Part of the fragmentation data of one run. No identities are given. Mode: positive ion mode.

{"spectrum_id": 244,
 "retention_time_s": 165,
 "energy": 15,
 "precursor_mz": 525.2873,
 "msms": [[525.2867,100]]}

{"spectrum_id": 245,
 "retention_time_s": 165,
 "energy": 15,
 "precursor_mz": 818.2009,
 "msms": [[231.0970,64],[253.0667,52],[436.4015,48],[463.5522,100],[557.6786,42],[588.2545,64],[649.8621,59],[696.1376,48],[731.4259,45],[784.7146,48]]}

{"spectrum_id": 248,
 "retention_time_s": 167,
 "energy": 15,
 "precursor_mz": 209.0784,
 "msms": [[102.1009,11],[126.8447,20],[132.9021,46],[132.9067,12],[149.9072,100],[152.9050,11],[167.9203,20],[168.9249,18],[177.8199,14],[179.8309,12]]}

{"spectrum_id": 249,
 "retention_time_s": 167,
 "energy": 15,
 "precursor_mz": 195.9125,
 "msms": [[63.9313,59],[72.9372,48],[74.9395,52],[112.9574,85],[117.9331,73],[120.9521,100],[127.1500,54],[134.8919,69],[147.9971,82],[156.0394,75]]}

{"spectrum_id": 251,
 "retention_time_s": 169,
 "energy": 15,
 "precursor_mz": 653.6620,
 "msms": [[188.1547,50],[234.9364,48],[253.1759,76],[289.0501,50],[406.3247,52],[510.2937,100],[522.7062,59],[543.3475,61],[555.9593,76],[617.7267,50]]}

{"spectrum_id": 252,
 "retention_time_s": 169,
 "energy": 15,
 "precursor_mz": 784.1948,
 "msms": [[139.0173,57],[206.1024,56],[230.8860,77],[234.1590,64],[492.6801,77],[516.0320,61],[623.4814,52],[679.7925,54],[718.6442,52],[754.6552,100]]}

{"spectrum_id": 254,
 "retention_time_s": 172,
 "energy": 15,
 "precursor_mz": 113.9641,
 "msms": [[53.0167,74],[54.0178,100],[54.9824,65],[78.0980,42],[91.0278,56],[103.9303,39]]}

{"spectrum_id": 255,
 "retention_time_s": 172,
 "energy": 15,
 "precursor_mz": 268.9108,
 "msms": [[155.8593,98],[158.8860,76],[186.9351,64],[193.0510,60],[195.0291,60],[199.9299,100],[209.8717,46],[212.8654,52],[228.8859,66],[264.8017,48]]}

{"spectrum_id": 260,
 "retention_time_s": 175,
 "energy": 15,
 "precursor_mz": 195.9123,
 "msms": [[61.9634,19],[69.9922,10],[74.1073,12],[76.9633,6],[113.9653,21],[138.9642,11],[155.1318,8],[177.0708,100],[191.8482,8],[193.1353,7]]}

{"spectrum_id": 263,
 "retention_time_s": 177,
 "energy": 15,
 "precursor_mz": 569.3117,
 "msms": [[569.3130,100]]}

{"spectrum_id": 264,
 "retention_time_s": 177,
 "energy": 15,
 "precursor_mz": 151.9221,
 "msms": [[70.9445,72],[72.9372,46],[113.9622,100],[113.9657,80]]}

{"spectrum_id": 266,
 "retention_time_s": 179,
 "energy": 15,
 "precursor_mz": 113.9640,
 "msms": [[63.0228,71],[72.9811,87],[85.0337,100],[85.9598,58],[91.9072,58],[99.0722,71],[104.9463,55],[107.8948,74]]}

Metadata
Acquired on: Waters SYNAPT G2-S
